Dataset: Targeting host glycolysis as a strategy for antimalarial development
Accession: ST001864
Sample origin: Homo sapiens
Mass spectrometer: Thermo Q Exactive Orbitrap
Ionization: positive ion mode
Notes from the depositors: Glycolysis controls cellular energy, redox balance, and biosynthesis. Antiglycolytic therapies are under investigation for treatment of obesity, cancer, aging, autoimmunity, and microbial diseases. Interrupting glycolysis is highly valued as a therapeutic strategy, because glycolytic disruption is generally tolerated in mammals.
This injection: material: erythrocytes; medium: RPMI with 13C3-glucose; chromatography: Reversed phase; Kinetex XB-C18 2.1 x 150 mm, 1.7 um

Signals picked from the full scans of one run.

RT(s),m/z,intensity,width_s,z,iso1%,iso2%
57,154.990,5.1e5,38,-,-,-
57,99.532,3.6e5,46,-,-,-
57,139.988,3.0e5,53,-,-,-
57,98.513,5.7e5,45,-,-,-
57,88.024,5.6e5,59,-,-,-
58,182.985,5.8e5,53,-,-,-
59,141.959,1.1e6,47,-,-,-
59,159.969,6.9e5,48,-,-,-
59,81.018,3.0e6,6,-,-,-
60,82.538,1.1e7,2,-,-,-
60,184.986,4.7e5,55,-,-,-
60,251.829,4.4e5,7,-,-,-
60,198.209,2.0e5,5,-,-,-
60,162.967,2.0e5,49,-,-,-
61,110.009,6.9e6,2,1,7,-
61,252.163,6.1e5,7,2,23,-
61,179.991,4.8e5,5,-,-,-
61,184.970,2.3e5,5,-,-,-
61,94.046,2.1e7,3,1,1,-
61,161.970,2.5e5,50,-,-,-
62,71.030,1.0e7,4,-,-,-
62,105.004,6.9e6,4,1,13,15
62,82.015,6.6e6,5,1,2,14
62,83.038,5.4e6,5,-,-,-
62,73.533,5.1e6,5,-,-,-
62,86.993,3.1e6,4,1,12,13
62,111.010,2.1e6,4,1,7,-
62,79.019,1.9e6,9,-,-,-
62,125.986,1.6e6,54,-,-,-
62,94.547,1.6e6,6,-,-,-
62,101.031,1.6e6,5,-,-,-
62,72.029,1.5e6,5,-,-,-
62,71.530,1.4e6,4,-,-,-
62,132.998,1.1e6,4,-,-,-
62,143.997,8.8e5,55,-,-,-
62,145.035,8.6e5,4,-,-,-
62,70.013,8.4e5,9,-,-,-
62,83.015,8.3e5,5,-,-,-
62,112.539,8.0e5,5,-,-,-
62,74.033,7.5e5,4,-,-,-
62,85.089,6.9e5,7,-,-,-
62,74.531,6.8e5,5,-,-,-
62,84.960,6.5e5,40,-,-,-
62,89.523,6.4e5,5,-,-,-
62,93.603,6.1e5,5,-,-,-
62,203.076,5.2e5,4,-,-,-
62,68.983,5.2e5,5,-,-,-
62,168.444,4.8e5,6,3,24,-
62,146.996,4.8e5,5,-,-,-
62,177.024,4.8e5,5,-,-,-
62,91.045,4.6e5,4,-,-,-
62,71.532,4.3e5,4,-,-,-
62,159.014,4.3e5,4,-,-,-
62,81.521,4.1e5,9,-,-,-
62,172.045,4.0e5,5,-,-,-
62,161.029,3.7e5,4,-,-,-
62,102.971,3.6e5,46,-,-,-
62,95.546,3.3e5,5,-,-,-
62,186.061,3.2e5,5,-,-,-
62,143.078,3.1e5,3,-,-,-
62,149.029,2.8e5,5,-,-,-
62,119.019,2.7e5,4,-,-,-
62,185.983,2.6e5,51,-,-,-
62,285.155,2.5e5,4,-,-,-
62,85.029,2.5e5,5,-,-,-
62,207.986,2.5e5,5,-,-,-
62,114.988,2.4e5,4,-,-,-
62,96.535,2.2e5,5,-,-,-
62,144.032,2.2e5,4,-,-,-
62,101.532,2.2e5,5,-,-,-
62,249.100,2.2e5,3,-,-,-
62,168.025,2.1e5,3,-,-,-
62,144.957,2.1e5,39,-,-,-
62,145.009,2.0e5,4,-,-,-
63,128.019,4.4e7,5,1,3,15
63,151.035,3.2e7,5,1,5,14
63,110.009,1.6e7,3,1,3,15
63,100.025,1.4e7,5,1,2,15
63,123.041,1.3e7,5,1,4,14
63,131.118,1.2e7,11,-,-,-
63,241.999,7.1e6,4,1,25,28
63,83.537,6.6e6,5,-,-,-
63,129.020,5.8e6,5,1,9,9
63,218.984,3.8e6,4,1,24,27
63,152.036,3.8e6,5,1,11,8
63,95.044,3.5e6,6,-,-,-
63,146.030,3.3e6,5,1,12,16
63,118.035,3.1e6,5,1,13,16
63,94.546,2.8e6,6,-,-,-
63,83.039,2.8e6,5,-,-,-
63,141.051,2.5e6,6,1,13,16
63,265.015,2.3e6,4,1,26,29
63,101.026,1.9e6,5,1,11,-
63,142.035,1.6e6,5,-,-,-
63,165.007,1.6e6,5,1,10,12
63,124.041,1.6e6,5,-,-,-
63,223.989,1.5e6,4,1,25,30
63,169.046,1.2e6,5,-,-,-
63,156.014,1.0e6,4,-,-,-
63,200.973,9.0e5,4,-,-,-
63,188.023,9.0e5,5,-,-,-
63,165.051,8.9e5,5,-,-,-
63,91.543,8.2e5,7,-,-,-
63,72.082,7.1e5,8,-,-,-
63,192.062,6.0e5,6,-,-,-
63,160.045,5.4e5,4,-,-,-
63,80.035,5.1e5,7,-,-,-
63,124.025,5.1e5,5,-,-,-
63,286.958,4.6e5,4,-,-,-
63,77.009,4.5e5,5,-,-,-
63,163.045,4.4e5,5,-,-,-
63,170.066,4.3e5,5,-,-,-
63,74.034,3.9e5,4,-,-,-
63,174.025,3.8e5,5,-,-,-
63,170.030,3.7e5,4,-,-,-
63,102.116,3.2e5,7,-,-,-
63,84.038,3.2e5,5,-,-,-
63,183.062,3.0e5,5,-,-,-
63,137.012,2.8e5,5,-,-,-
63,216.951,2.8e5,5,-,-,-
63,92.026,2.8e5,3,-,-,-
63,182.962,2.7e5,3,-,-,-
63,263.010,2.7e5,3,-,-,-
63,244.947,2.7e5,4,-,-,-
63,309.974,2.6e5,4,-,-,-
63,286.026,2.5e5,3,-,-,-
63,103.051,2.4e5,5,-,-,-
63,201.974,2.4e5,3,-,-,-
63,203.007,2.4e5,4,-,-,-
63,202.971,2.3e5,3,-,-,-
63,200.040,2.3e5,7,-,-,-
63,234.181,2.2e5,5,-,-,-
63,172.181,2.2e5,8,-,-,-
63,175.045,2.2e5,4,-,-,-
63,157.170,2.2e5,5,-,-,-
63,239.966,2.2e5,5,-,-,-
63,112.112,1.9e6,7,1,10,-
63,164.067,7.3e5,6,-,-,-
63,98.551,4.6e5,5,-,-,-
63,70.066,4.5e5,5,-,-,-
64,203.223,9.3e6,5,1,10,-
64,147.113,4.1e6,5,1,6,-
64,129.139,3.9e6,6,1,7,-
64,133.097,3.1e6,5,1,7,-
64,116.071,2.5e6,5,1,6,-
64,130.086,2.1e6,5,1,8,-
64,271.188,6.2e5,7,-,-,-
64,114.559,5.2e5,7,-,-,-
65,146.165,1.1e7,7,1,8,-
65,215.223,2.5e6,6,1,13,-
65,156.077,1.9e6,5,1,6,-
65,157.083,1.2e6,7,-,-,-
65,334.911,3.7e5,4,-,-,-
65,268.960,3.7e5,4,-,-,-
65,201.072,3.5e5,4,-,-,-
65,110.072,3.1e5,5,-,-,-
65,318.937,3.5e5,4,-,-,-
65,402.898,2.2e5,3,-,-,-
66,288.918,1.3e6,4,1,15,21
66,440.867,7.1e5,4,-,-,-
66,204.957,5.2e5,3,-,-,-
66,272.944,5.2e5,4,-,-,-
66,356.905,4.9e5,4,-,-,-
66,424.893,3.7e5,3,-,-,-
66,508.854,3.3e5,3,-,-,-
66,220.931,2.8e5,4,-,-,-
66,442.864,2.1e5,3,-,-,-
67,320.866,2.2e6,5,1,14,37
67,90.977,2.1e6,6,-,-,-
67,304.892,2.0e6,4,1,14,26
67,239.162,1.3e6,8,1,12,-
67,236.905,1.1e6,4,1,12,29
67,456.841,8.6e5,3,1,21,35
67,173.057,8.4e5,9,-,-,-
67,301.141,8.2e5,8,1,17,-
67,372.879,7.7e5,4,1,14,26
67,388.853,7.0e5,4,-,-,-
67,472.815,7.0e5,4,-,-,-
67,193.035,6.3e5,5,-,-,-
67,524.828,5.2e5,3,-,-,-
67,122.058,4.8e5,9,-,-,-
67,207.051,4.7e5,5,-,-,-
67,540.802,4.5e5,4,-,-,-
67,233.078,4.1e5,16,-,-,-
67,608.790,3.7e5,4,-,-,-
67,676.777,3.6e5,3,-,-,-
67,592.816,3.3e5,4,-,-,-
67,404.827,3.2e5,4,-,-,-
67,177.061,3.2e5,5,-,-,-
67,692.751,2.9e5,4,-,-,-
67,624.764,2.9e5,3,-,-,-
67,760.738,2.7e5,3,-,-,-
67,390.851,2.6e5,4,-,-,-
67,474.813,2.6e5,3,-,-,-
67,660.803,2.6e5,3,-,-,-
67,245.078,2.5e5,8,-,-,-
67,112.087,2.4e5,8,-,-,-
67,744.764,2.3e5,3,-,-,-
67,492.880,2.1e5,3,-,-,-
67,556.776,2.0e5,3,-,-,-
67,317.115,2.3e6,8,-,-,-
67,226.951,9.9e5,5,-,-,-
67,682.797,3.0e5,4,-,-,-
67,344.983,2.3e5,4,-,-,-
67,598.836,2.1e5,3,-,-,-
67,298.187,2.0e5,3,-,-,-
68,698.771,6.9e5,4,-,-,-
68,209.009,6.3e5,5,-,-,-
68,378.900,5.2e5,5,-,-,-
68,223.024,4.5e5,4,-,-,-
68,766.758,3.8e5,5,-,-,-
68,446.887,3.0e5,4,-,-,-
68,360.957,2.1e5,4,-,-,-
69,189.160,5.7e6,4,1,9,-
69,242.925,5.5e6,5,-,-,-
69,410.848,5.1e6,5,1,5,22
69,478.835,3.1e6,5,1,7,23
69,562.796,2.5e6,4,-,-,-
69,646.758,2.2e6,3,1,11,38
69,394.874,2.1e6,5,1,6,16
69,326.886,2.0e6,5,-,-,-
69,730.719,1.7e6,3,1,15,46
69,174.938,1.6e6,5,-,-,-
69,746.693,1.5e6,3,-,-,-
69,714.745,1.3e6,4,1,14,33
69,630.784,1.3e6,4,1,11,30
69,158.165,1.2e6,9,-,-,-
69,546.823,1.2e6,4,-,-,-
69,814.680,1.2e6,3,1,20,53
69,462.861,1.2e6,5,-,-,-
69,798.706,1.1e6,4,1,16,46
69,748.691,8.8e5,3,-,-,-
69,762.667,8.1e5,3,-,-,-
69,782.732,7.6e5,4,-,-,-
69,564.795,7.3e5,4,-,-,-
69,882.667,7.2e5,3,-,-,-
69,614.810,6.3e5,5,-,-,-
69,866.693,5.4e5,4,-,-,-
69,158.964,5.1e5,6,-,-,-
69,832.653,5.0e5,3,-,-,-
69,530.849,4.4e5,5,-,-,-
69,244.924,4.3e5,5,-,-,-
69,310.913,3.8e5,5,-,-,-
69,850.719,3.7e5,3,-,-,-
69,216.015,3.3e5,5,-,-,-
69,548.821,2.9e5,4,-,-,-
69,328.884,2.8e5,4,-,-,-
69,784.731,2.7e5,3,-,-,-
69,700.770,2.1e5,3,-,-,-
69,108.949,2.0e5,5,-,-,-
69,122.925,6.8e7,4,1,1,15
69,274.873,3.5e7,4,1,3,21
69,290.847,2.3e7,4,1,4,30
69,258.899,1.7e7,5,1,4,14
69,206.886,1.7e7,4,-,-,-
69,190.912,1.1e7,4,-,-,-
69,426.822,7.5e6,4,1,6,27
69,510.783,6.2e6,4,1,8,36
69,494.809,5.7e6,5,1,6,29
69,358.834,5.1e6,4,1,4,29
69,442.796,5.1e6,3,1,6,38
69,342.860,4.6e6,4,-,-,-
69,526.757,3.9e6,3,1,7,46
69,208.884,3.6e6,4,-,-,-
69,578.770,3.2e6,4,1,9,37
69,106.951,2.7e6,5,-,-,-
69,594.744,2.6e6,3,1,9,46
69,662.732,2.3e6,3,-,-,-
69,458.769,1.7e6,3,-,-,-
69,678.705,1.6e6,3,-,-,-
69,192.910,1.6e6,4,-,-,-
69,542.731,1.2e6,3,-,-,-
69,610.718,1.1e6,3,-,-,-
69,664.730,1.1e6,3,-,-,-
69,344.858,9.6e5,3,-,-,-
69,374.808,9.6e5,3,-,-,-
69,830.654,8.8e5,3,-,-,-
69,680.704,8.7e5,3,-,-,-
69,460.767,7.8e5,3,-,-,-
69,166.951,6.6e5,5,-,-,-
69,544.729,6.5e5,3,-,-,-
69,294.843,6.5e5,3,-,-,-
69,251.031,6.4e5,3,-,-,-
69,694.679,6.3e5,3,-,-,-
69,612.716,5.6e5,3,-,-,-
69,764.665,5.0e5,3,-,-,-
69,278.869,4.8e5,3,-,-,-
69,284.137,4.7e5,2,-,-,-
69,227.115,4.6e5,3,-,-,-
69,846.628,4.3e5,3,-,-,-
69,696.678,4.2e5,3,-,-,-
69,514.779,3.5e5,3,-,-,-
69,848.626,3.4e5,3,-,-,-
69,231.988,3.3e5,3,-,-,-
69,778.640,3.2e5,3,-,-,-
69,150.977,2.6e5,6,-,-,-
69,446.792,2.6e5,3,-,-,-
69,530.753,2.5e5,3,-,-,-
69,598.740,2.1e5,3,-,-,-
70,315.017,8.6e7,2,1,9,16
70,398.979,1.5e7,3,-,-,-
70,383.005,1.3e7,3,1,10,15
70,466.966,7.9e6,3,-,-,-
70,450.992,6.2e6,3,-,-,-
70,367.031,4.5e6,3,-,-,-
70,236.079,4.1e6,3,1,11,-
70,534.954,3.8e6,3,-,-,-
70,482.940,3.8e6,3,-,-,-
70,400.976,3.6e6,3,-,-,-
70,357.249,3.2e6,3,-,-,-
70,468.964,2.0e6,3,-,-,-
70,602.941,1.9e6,3,-,-,-
70,435.018,1.6e6,3,-,-,-
70,84.912,1.6e6,6,-,-,-
70,255.136,1.4e6,6,1,12,-
70,287.162,1.3e6,8,-,-,-
70,208.972,1.1e6,3,-,-,-
70,213.075,1.0e6,3,-,-,-
70,151.951,9.1e5,3,-,-,-
70,374.937,8.1e5,3,-,-,-
70,688.901,7.7e5,3,-,-,-
70,86.909,6.7e5,6,-,-,-
70,181.961,6.6e5,3,-,-,-
70,165.967,5.8e5,2,-,-,-
70,246.181,5.3e5,3,-,-,-
70,325.177,3.9e5,7,-,-,-
70,220.106,3.9e5,3,-,-,-
70,318.118,3.7e5,8,-,-,-
70,253.120,3.5e5,6,-,-,-
70,197.101,3.2e5,3,-,-,-
70,249.052,2.8e5,6,-,-,-
70,277.061,3.6e8,3,1,8,9
70,261.088,1.2e8,3,1,8,4
70,299.043,4.9e7,3,1,9,9
70,104.107,3.6e7,3,1,5,-
70,515.160,9.4e6,3,1,20,-
70,175.119,7.0e6,4,1,6,-
70,283.070,6.5e6,3,-,-,-
70,591.072,5.2e6,3,-,-,-
70,575.098,5.1e6,3,-,-,-
70,179.128,5.0e6,3,-,-,-
70,222.988,4.8e6,3,1,5,15
70,296.066,4.2e6,3,-,-,-
70,207.014,3.2e6,3,-,-,-
70,553.116,2.6e6,3,-,-,-
70,200.068,2.4e6,3,-,-,-
70,659.059,1.4e6,3,-,-,-
70,241.008,1.3e6,3,-,-,-
70,244.018,1.2e6,3,-,-,-
70,281.055,1.2e6,3,-,-,-
70,256.982,8.3e5,3,-,-,-
70,69.265,6.7e5,3,-,-,-
70,192.999,6.4e5,3,-,-,-
70,369.249,6.3e5,3,-,-,-
70,198.124,6.1e5,3,-,-,-
70,201.933,5.0e5,3,-,-,-
71,239.106,3.4e8,3,1,8,4
71,156.042,9.2e7,3,1,6,-
71,206.063,5.1e7,3,-,-,-
71,162.112,4.8e7,3,-,-,-
71,203.052,4.6e7,3,1,7,-
71,222.036,4.2e7,3,-,-,-
71,219.026,3.8e7,3,1,7,7
71,477.204,3.8e7,3,1,18,8
71,140.068,3.4e7,3,-,-,-
71,147.076,2.9e7,3,1,5,-
71,130.050,2.0e7,5,1,5,-
71,90.056,1.2e7,3,-,-,-
71,499.186,7.6e6,3,-,-,-
71,185.032,5.8e6,3,-,-,-
71,385.175,4.6e6,2,-,-,-
71,169.058,4.2e6,3,-,-,-
71,120.066,4.2e6,3,-,-,-
71,176.103,2.8e6,2,-,-,-
71,224.035,2.7e6,3,-,-,-
71,133.061,2.4e6,9,-,-,-
71,106.050,2.4e6,5,-,-,-
71,240.104,2.1e6,3,-,-,-
71,159.076,2.0e6,2,-,-,-
71,198.053,8.1e5,3,-,-,-
71,280.091,8.0e5,3,-,-,-
71,258.110,7.0e5,3,-,-,-
71,155.043,6.3e5,2,-,-,-
71,171.017,4.9e5,3,-,-,-
71,184.073,4.8e5,8,-,-,-
72,132.077,5.4e8,3,1,4,-
72,118.086,1.7e8,3,1,6,-
72,146.118,1.8e7,3,-,-,-
72,129.066,1.8e7,3,-,-,-
72,170.033,1.2e7,3,-,-,-
72,160.133,1.1e7,4,1,10,-
72,101.003,1.0e7,3,-,-,-
72,114.067,6.4e6,3,-,-,-
72,74.061,6.3e6,3,-,-,-
72,133.074,5.9e6,3,-,-,-
72,242.642,3.1e6,3,-,-,-
72,154.059,2.7e6,3,-,-,-
72,244.079,1.7e6,3,-,-,-
72,149.023,1.7e6,4,-,-,-
72,102.055,1.4e6,12,-,-,-
